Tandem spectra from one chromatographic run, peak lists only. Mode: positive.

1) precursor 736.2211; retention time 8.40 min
416.093,14
465.186,16
498.007,12
542.129,12
560.488,11
616.176,16
618.137,12
629.173,16
630.148,15
631.165,19
632.169,40
633.166,55
634.179,12
645.018,16
655.768,12
656.213,17
658.185,100
659.184,49
718.206,63
719.209,41
720.220,27
736.214,25

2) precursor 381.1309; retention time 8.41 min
120.980,6
186.047,5
202.949,6
260.205,5
260.931,5
285.270,8
288.039,7
295.008,9
305.961,6
307.156,5
313.213,6
325.127,6
337.226,7
339.166,5
343.125,10
347.036,6
347.148,9
353.113,5
363.188,7
368.177,6
374.143,6
381.131,100

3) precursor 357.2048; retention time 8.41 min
93.075,14
105.036,10
123.984,10
149.061,13
150.060,12
172.116,11
177.046,12
219.891,11
253.907,11
259.067,14
275.892,11
284.141,15
288.086,13
298.973,11
301.131,13
309.039,15
336.156,11
338.199,12
355.128,12
355.180,30
355.217,11
357.204,100

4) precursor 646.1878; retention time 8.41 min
291.006,7
315.192,6
324.277,6
325.963,6
329.203,6
332.685,6
337.106,27
341.214,6
365.140,6
455.956,6
558.210,6
564.099,6
570.175,7
572.144,7
573.730,6
587.171,6
602.947,6
604.199,6
631.156,25
632.170,11
644.013,100
646.189,17

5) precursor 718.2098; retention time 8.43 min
172.116,8
531.161,7
570.130,8
572.143,8
577.559,8
599.172,15
600.172,13
614.174,8
616.167,9
629.167,17
630.166,7
631.169,18
632.168,44
633.177,10
634.166,11
658.186,100
659.190,35
660.195,10
661.176,7
674.171,8
676.169,10
718.207,46

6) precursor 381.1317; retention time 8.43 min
207.169,11
215.046,11
229.922,10
231.972,11
253.973,10
254.062,14
264.955,14
266.968,10
283.253,10
296.199,11
309.112,10
313.199,12
323.163,11
323.195,10
338.053,10
341.229,10
343.136,13
347.990,11
360.209,10
360.256,11
364.213,11
381.131,100

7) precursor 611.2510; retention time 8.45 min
337.107,7
355.163,7
401.169,8
414.186,6
417.193,7
476.213,8
479.200,11
493.223,11
506.223,14
507.238,7
519.208,7
524.198,10
537.215,12
538.202,7
551.219,6
552.243,12
553.225,6
555.165,20
557.166,13
567.260,17
568.252,10
611.247,100

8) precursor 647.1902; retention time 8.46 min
279.125,12
361.422,14
394.060,13
416.178,12
521.214,32
545.148,17
553.087,12
553.148,20
572.145,17
581.231,23
582.236,15
604.165,16
611.273,14
612.261,13
613.268,27
631.159,13
632.165,15
632.181,17
644.007,100
645.009,46
645.240,13
647.198,34

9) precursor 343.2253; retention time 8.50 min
154.067,6
155.963,6
195.953,10
198.943,8
207.212,6
223.956,7
236.964,6
241.919,6
249.908,6
250.950,6
265.124,7
265.160,6
270.059,6
276.114,8
299.238,8
301.162,7
301.193,6
318.117,8
324.359,6
326.301,7
341.208,6
343.224,100

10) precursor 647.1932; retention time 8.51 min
253.118,11
267.114,12
330.127,11
343.220,18
355.233,11
420.219,12
465.267,11
472.966,10
496.125,12
591.118,10
594.212,12
598.075,11
603.165,48
604.163,17
612.238,11
626.069,12
631.161,13
633.158,10
644.009,100
644.265,13
645.007,24
647.196,23

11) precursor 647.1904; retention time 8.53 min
236.951,13
344.878,17
384.172,13
432.191,15
436.983,14
492.550,14
512.112,13
544.133,22
558.138,13
559.306,15
572.143,13
603.172,19
604.205,14
611.204,14
624.909,17
631.170,21
632.165,15
644.011,100
644.203,14
645.012,31
645.129,14
647.195,21

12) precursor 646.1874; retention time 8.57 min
177.115,6
324.108,5
337.113,10
341.207,6
451.053,6
480.016,5
481.042,6
515.130,5
521.206,6
522.210,5
535.236,5
545.162,9
581.230,5
587.165,6
602.159,6
603.171,14
604.170,8
616.164,6
631.159,14
631.208,6
644.010,100
646.188,27

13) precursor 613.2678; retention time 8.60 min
370.139,5
402.014,5
437.425,5
498.146,14
539.172,5
543.145,6
544.157,4
555.162,12
557.161,100
558.167,20
582.232,5
611.277,4

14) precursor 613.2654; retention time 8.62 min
220.124,6
250.799,5
259.990,4
297.173,5
483.130,4
484.194,5
496.176,5
498.146,11
520.260,5
521.841,5
525.124,5
543.149,5
555.163,16
555.862,5
556.169,8
557.162,100
557.251,6
558.168,30
568.209,5

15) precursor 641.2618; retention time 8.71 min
108.041,39
283.099,38
316.133,72
329.147,39
341.211,36
344.170,85
345.176,34
349.045,43
372.190,42
386.185,100
387.186,71
413.009,44
413.361,47
430.188,41
463.265,39
502.922,41
561.195,47
575.619,37
595.236,43
622.226,53
626.373,48
641.256,80

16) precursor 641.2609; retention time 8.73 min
160.035,14
210.113,14
233.077,14
309.172,13
313.125,21
316.157,14
329.149,26
329.205,14
344.174,57
345.182,17
346.173,13
358.158,20
386.185,100
387.184,47
404.197,21
412.164,15
430.175,28
446.129,14
490.930,14
522.505,14
624.252,15
641.252,67

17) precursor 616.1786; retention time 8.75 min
309.191,4
421.513,4
498.141,15
499.154,4
555.173,8
557.161,92
557.261,4
558.167,24
559.165,7
614.174,4
616.175,100

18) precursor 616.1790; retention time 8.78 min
166.088,3
243.165,3
343.221,3
348.172,4
385.124,3
427.035,3
496.158,3
498.147,7
499.150,4
528.120,3
543.146,4
555.167,9
557.161,67
558.167,25
559.166,6
582.217,3
613.263,5
614.175,9
614.266,3
616.174,100

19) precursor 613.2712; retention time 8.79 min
166.995,7
188.108,7
191.794,7
221.138,8
277.097,6
294.001,7
326.398,8
345.204,7
369.148,9
374.153,8
386.178,9
418.179,7
436.093,6
471.115,7
498.151,21
504.185,7
555.160,15
556.164,16
557.035,9
557.160,100
558.159,23
581.240,10

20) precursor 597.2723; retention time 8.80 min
273.124,8
297.122,7
385.166,6
403.188,8
416.196,6
417.198,8
506.206,6
508.212,6
509.216,10
510.223,6
522.225,15
523.232,14
524.232,12
535.205,6
537.252,9
538.255,13
549.219,10
550.232,6
567.220,8
579.253,7
582.253,8
597.270,100

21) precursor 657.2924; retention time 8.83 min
243.205,8
309.134,9
343.223,9
356.119,8
412.170,8
476.170,8
480.130,8
494.199,15
557.164,29
558.158,9
593.238,10
594.243,18
602.439,9
614.175,8
616.175,100
616.314,9
617.178,50
618.161,10
618.193,9
625.265,73
626.271,16
655.271,11

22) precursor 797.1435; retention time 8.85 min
226.953,17
268.052,17
269.089,20
289.141,21
379.300,24
506.060,18
530.107,18
542.155,35
572.415,17
583.121,18
587.140,17
591.164,17
592.186,25
602.167,24
617.156,96
618.147,33
619.165,29
621.142,18
622.138,24
622.747,19
629.170,17
797.138,100

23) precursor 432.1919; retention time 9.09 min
133.096,13
147.081,15
238.104,13
251.119,22
299.145,16
309.095,13
325.116,14
330.158,22
343.171,12
344.175,27
356.135,24
357.879,13
361.086,13
369.139,14
386.181,25
387.155,19
388.161,17
389.172,30
404.196,30
414.180,24
420.142,15
432.190,100

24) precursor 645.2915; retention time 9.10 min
135.006,26
146.062,25
169.992,30
191.067,28
276.157,28
313.139,27
325.220,32
341.211,45
343.223,100
374.143,23
402.189,27
416.194,38
430.210,43
436.106,27
447.208,42
493.889,31
519.993,23
595.246,24
613.265,38
615.239,44
618.802,25
619.155,24

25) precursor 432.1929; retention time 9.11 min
249.097,11
256.065,12
313.128,14
314.130,21
316.144,16
327.145,16
329.150,19
344.172,17
344.849,15
353.123,11
372.165,14
374.150,15
386.181,22
387.159,17
389.166,22
390.174,19
402.149,11
404.191,29
405.196,14
414.176,17
415.083,12
432.191,100

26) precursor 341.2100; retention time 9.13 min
105.038,8
142.106,9
153.907,7
201.062,9
210.093,6
229.072,6
233.944,6
265.140,6
283.300,7
289.135,6
295.716,7
302.175,6
303.236,5
305.050,6
310.121,9
313.206,6
315.941,6
321.245,6
324.336,9
339.190,23
339.262,5
341.206,100

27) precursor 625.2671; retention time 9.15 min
289.945,4
331.954,6
333.944,5
391.967,6
393.974,7
415.972,5
455.989,9
475.988,6
477.988,6
540.003,13
541.005,7
558.012,8
622.031,100
623.032,34
625.261,20

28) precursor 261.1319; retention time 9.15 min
101.950,68
121.065,49
136.932,62
148.897,55
149.013,60
161.021,73
165.003,57
170.966,54
179.974,59
180.931,50
182.097,62
186.004,59
190.971,66
197.970,60
203.139,62
204.136,57
204.161,76
219.983,54
237.964,56
244.974,100
259.242,71
259.281,93

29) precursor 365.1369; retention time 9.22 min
107.050,6
115.041,5
149.018,5
149.935,7
161.026,7
163.020,5
167.996,5
173.070,5
214.955,6
255.937,6
261.971,6
273.076,8
303.151,5
308.154,5
325.033,6
325.209,8
337.212,6
342.234,5
345.226,5
345.311,6
363.249,7
365.136,100

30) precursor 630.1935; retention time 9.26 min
220.039,16
319.233,14
333.204,13
357.216,12
363.040,14
365.129,24
366.141,13
420.876,13
498.154,15
543.284,17
557.170,56
558.162,19
562.615,16
571.182,14
572.188,35
573.179,24
592.350,14
608.162,13
609.031,17
628.198,38
628.383,16
630.195,100

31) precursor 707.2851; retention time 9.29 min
184.070,22
300.813,7
311.107,7
320.706,8
364.297,11
365.135,100
366.072,7
366.138,21
382.232,10
392.238,9
404.976,8
444.743,9
461.844,8
544.723,7
556.223,7
562.851,7
642.811,7
644.008,9
644.260,7
657.997,8
662.261,10
703.408,8

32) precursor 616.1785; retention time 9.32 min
167.067,7
229.132,7
233.068,8
262.216,8
298.161,8
338.266,13
371.135,7
458.705,8
484.995,7
498.151,7
543.135,8
555.161,9
557.161,57
557.970,7
558.168,36
559.158,13
560.189,7
560.493,7
570.174,10
583.053,8
587.006,7
616.175,100

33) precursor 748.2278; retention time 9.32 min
129.047,16
150.101,16
213.101,18
228.121,16
268.270,19
336.909,17
343.132,29
344.174,39
357.036,18
358.158,16
383.155,19
386.182,100
387.191,39
478.944,16
503.202,17
521.216,17
522.211,18
523.211,17
537.254,21
564.231,16
581.241,88
582.238,95

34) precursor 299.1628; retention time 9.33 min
156.988,8
157.051,14
158.939,7
179.083,6
195.082,6
200.143,9
211.995,9
222.178,7
224.978,7
229.123,9
233.068,9
239.138,8
239.230,9
257.152,12
257.250,8
258.254,8
258.284,7
259.285,8
261.121,7
281.200,7
283.052,8
299.161,100

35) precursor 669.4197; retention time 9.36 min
160.043,14
236.921,10
323.192,12
343.227,17
344.232,11
365.133,15
367.121,11
450.161,11
465.189,27
480.213,21
559.175,12
605.202,10
606.246,10
627.813,10
630.188,44
631.178,29
640.009,10
653.260,30
653.326,12
654.260,16
659.877,12
669.418,100

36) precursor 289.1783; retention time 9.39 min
135.004,8
142.077,9
143.085,8
153.934,10
157.101,10
158.929,8
160.925,9
161.130,8
168.945,8
173.099,10
175.147,9
180.096,9
191.183,10
228.103,8
251.023,9
259.945,10
269.184,11
270.187,9
287.123,8
287.158,9
287.311,17
289.177,100

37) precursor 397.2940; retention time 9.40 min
121.063,10
135.001,10
172.113,16
173.124,9
280.191,9
298.207,21
305.217,9
312.995,7
316.220,8
321.134,8
329.223,7
333.749,7
334.233,8
356.211,18
356.986,9
367.677,8
373.031,7
374.220,9
381.252,9
394.333,7
395.198,7
397.294,100

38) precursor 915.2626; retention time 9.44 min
200.952,4
292.222,5
294.241,100
295.243,24
296.247,5
322.881,5
483.157,4
508.961,4
569.890,5
644.015,20
645.009,7

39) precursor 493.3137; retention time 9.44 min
159.115,13
163.030,10
167.989,11
200.107,14
201.071,10
205.092,16
214.874,9
218.106,9
230.112,10
233.123,11
243.118,12
280.077,12
321.174,12
381.190,9
386.943,10
400.228,10
402.169,13
440.180,11
447.244,9
449.832,12
491.248,11
493.315,100

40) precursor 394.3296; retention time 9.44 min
149.132,13
161.059,12
168.958,14
172.131,11
184.076,12
237.958,11
264.972,11
293.135,11
298.189,11
300.213,13
311.964,19
316.143,14
329.317,13
330.232,13
333.942,11
338.185,12
339.999,13
349.205,11
350.217,12
355.098,15
356.207,13
394.327,100

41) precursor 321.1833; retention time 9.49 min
160.938,10
161.029,9
187.143,10
191.018,9
193.172,12
215.127,12
233.159,17
243.175,10
253.140,9
261.230,13
263.208,12
267.117,10
273.224,12
274.222,10
276.246,10
277.952,9
282.068,13
291.260,11
303.225,10
319.158,10
319.232,17
321.183,100

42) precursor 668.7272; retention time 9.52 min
144.084,8
226.123,8
247.210,10
301.159,6
317.248,7
325.212,23
326.214,9
327.229,9
331.846,8
355.222,8
365.136,100
366.139,34
367.138,12
453.486,6
472.563,8
494.296,7
534.616,7
624.696,7
628.187,9
630.188,15
643.382,6
668.720,35

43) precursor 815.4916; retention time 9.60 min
134.090,5
146.093,5
167.108,5
177.111,8
184.075,6
188.100,5
209.108,5
287.681,6
291.238,5
463.783,5
479.193,5
614.989,5
735.386,5
749.926,6
771.464,5
771.984,5
812.476,7
813.007,8
813.413,5
813.502,7
813.547,5
815.485,100

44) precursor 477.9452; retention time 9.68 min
121.061,5
160.991,5
166.086,7
265.166,5
277.085,6
293.131,5
307.101,5
315.185,5
319.667,5
337.073,6
365.135,8
394.962,5
397.716,5
407.207,7
417.011,6
441.254,6
445.260,5
467.722,5
475.307,6
475.937,12
476.274,23
477.942,100

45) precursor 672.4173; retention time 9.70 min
131.067,35
133.089,45
144.076,32
221.135,26
254.138,22
291.231,33
335.252,22
353.263,36
355.232,23
365.135,77
366.137,27
399.253,30
451.230,63
609.859,23
630.184,24
639.388,100
639.887,55
640.392,26
669.339,63
669.871,26
670.358,28
672.415,74

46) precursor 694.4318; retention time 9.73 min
133.087,18
147.083,19
165.092,18
236.147,16
333.208,17
338.851,18
341.202,17
342.694,19
365.133,22
377.740,16
392.305,17
399.746,17
496.258,27
584.371,16
639.370,17
661.393,100
661.886,58
662.390,22
670.868,18
691.352,31
692.868,17
694.425,38

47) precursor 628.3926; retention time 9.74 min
133.086,22
165.090,26
188.103,30
291.230,19
322.975,98
323.980,51
324.970,71
325.211,36
325.971,29
326.968,29
327.230,58
328.231,28
329.240,31
333.215,24
451.220,20
562.389,19
565.818,28
595.355,100
595.861,43
603.344,23
625.300,19
628.389,51

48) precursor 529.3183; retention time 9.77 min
127.151,9
133.086,15
179.027,11
188.105,9
199.129,9
232.124,9
247.206,10
273.218,10
300.972,8
344.195,11
377.248,9
466.266,9
505.259,9
507.299,10
507.736,10
507.973,8
511.005,11
521.260,8
526.606,18
526.942,12
527.320,10
529.316,100

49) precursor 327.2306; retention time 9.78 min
123.044,4
123.121,2
161.939,3
171.109,3
215.101,4
223.120,4
223.956,3
259.070,4
276.266,3
280.077,4
283.250,5
285.058,3
285.166,6
285.282,5
286.319,3
298.141,3
303.183,3
310.315,4
319.087,3
325.166,4
325.213,18
327.230,100

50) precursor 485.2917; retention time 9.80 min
133.091,11
172.994,11
173.122,10
174.072,9
211.109,10
221.138,10
260.890,10
265.169,12
314.913,10
315.196,10
321.356,11
361.188,12
401.081,10
420.150,9
434.321,11
440.895,13
461.258,10
463.274,18
468.905,12
482.570,12
483.292,10
485.289,100

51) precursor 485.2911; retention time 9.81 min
163.078,6
166.980,8
188.097,7
208.101,6
234.142,7
249.927,8
255.145,7
257.155,11
292.158,8
342.057,6
402.984,6
423.260,6
424.120,6
429.259,8
439.341,7
444.307,7
452.406,7
466.762,9
467.227,9
467.313,6
482.898,8
485.291,100

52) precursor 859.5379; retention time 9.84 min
296.004,16
326.226,12
371.162,17
411.268,11
507.292,12
526.297,13
538.803,11
553.454,12
559.843,12
609.198,14
618.196,12
622.027,15
637.790,12
694.899,14
757.323,14
760.980,12
778.911,13
788.695,12
791.772,12
811.912,19
834.921,12
859.533,100

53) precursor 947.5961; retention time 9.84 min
253.149,13
270.982,13
301.210,14
322.972,15
323.200,15
323.242,12
324.969,11
325.208,22
326.217,13
327.226,46
329.254,14
368.257,13
379.168,14
533.908,11
581.881,14
582.165,11
619.260,11
644.947,11
779.816,11
784.821,12
938.978,12
947.586,100

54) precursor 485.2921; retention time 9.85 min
121.072,2
133.087,3
165.100,2
177.116,2
206.101,2
231.091,2
239.092,2
265.130,2
309.690,2
341.299,4
365.132,2
419.253,2
436.123,2
437.227,2
451.249,3
456.028,2
465.671,2
475.293,4
482.256,2
482.797,9
482.954,3
485.289,100

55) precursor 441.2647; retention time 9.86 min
116.052,11
121.067,10
144.077,12
147.074,9
165.092,9
167.994,11
199.089,10
204.087,9
215.081,11
228.049,10
228.130,10
260.141,9
264.965,10
274.275,11
282.279,12
288.861,11
294.264,10
299.262,9
384.238,10
402.031,11
438.241,11
441.261,100

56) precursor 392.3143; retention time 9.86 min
149.024,14
162.992,11
189.042,15
196.868,12
209.082,11
219.944,10
225.914,12
228.046,13
248.974,13
249.069,12
257.155,11
270.927,15
290.968,11
304.862,14
319.055,17
326.920,13
337.073,13
349.198,11
369.014,11
371.767,13
380.770,11
392.312,100

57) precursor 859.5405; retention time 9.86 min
135.006,11
170.075,12
221.064,11
280.300,9
287.199,11
325.220,10
326.201,11
327.233,9
329.176,10
362.089,10
376.928,10
381.905,11
383.938,10
554.484,10
586.866,11
613.322,11
643.962,10
659.289,11
777.279,11
802.498,10
816.876,10
859.536,100

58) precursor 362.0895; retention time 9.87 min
99.986,8
126.029,8
140.042,9
156.992,24
163.076,9
169.095,11
172.116,16
172.892,10
172.955,10
182.065,10
194.072,13
204.987,9
228.084,18
255.056,11
284.215,9
308.113,8
323.231,9
325.209,9
332.895,9
342.009,9
345.215,11
362.088,100

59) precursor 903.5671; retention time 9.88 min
253.127,5
293.233,4
297.214,6
302.964,5
331.125,6
347.270,4
385.206,4
429.651,6
434.906,4
505.903,5
616.199,6
631.178,4
657.195,4
734.182,4
754.199,5
790.870,4
866.982,4
867.025,4
867.463,5
867.522,4
887.377,4
903.563,100

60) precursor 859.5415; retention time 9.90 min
119.083,3
358.892,4
389.833,4
395.789,4
438.170,3
474.092,4
553.434,3
567.298,3
569.486,3
581.656,3
583.255,4
588.448,3
716.293,3
734.091,3
758.205,3
820.270,4
831.325,3
832.329,3
849.098,3
855.594,6
856.494,4
859.540,100

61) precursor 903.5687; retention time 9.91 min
271.923,8
292.239,6
317.106,7
336.894,8
353.257,9
356.979,9
358.971,7
385.281,6
408.230,8
448.937,8
487.176,7
501.214,7
522.847,6
528.765,7
553.059,7
595.357,6
616.179,14
654.973,6
770.552,7
793.876,7
796.842,7
903.564,100

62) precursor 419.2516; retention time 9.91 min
102.069,9
121.065,8
124.081,9
171.107,6
174.158,7
212.947,6
227.208,6
243.134,7
259.128,9
275.156,7
305.004,8
307.048,7
335.908,6
354.907,7
359.820,9
376.352,7
400.188,9
408.074,7
413.778,8
416.743,12
417.251,7
419.251,100

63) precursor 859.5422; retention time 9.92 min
184.073,5
192.059,3
271.146,5
329.252,4
380.852,5
399.174,4
402.153,4
441.300,4
496.870,5
500.221,3
572.863,4
611.131,4
657.277,4
683.026,3
696.899,4
773.544,3
809.442,4
822.500,4
830.424,4
855.573,4
857.388,4
859.538,100

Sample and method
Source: Streptococcus sobrinus
MS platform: maXis
Preparation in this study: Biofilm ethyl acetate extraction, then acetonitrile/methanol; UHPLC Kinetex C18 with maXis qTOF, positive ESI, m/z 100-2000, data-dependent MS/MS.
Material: biofilm extract
Dataset: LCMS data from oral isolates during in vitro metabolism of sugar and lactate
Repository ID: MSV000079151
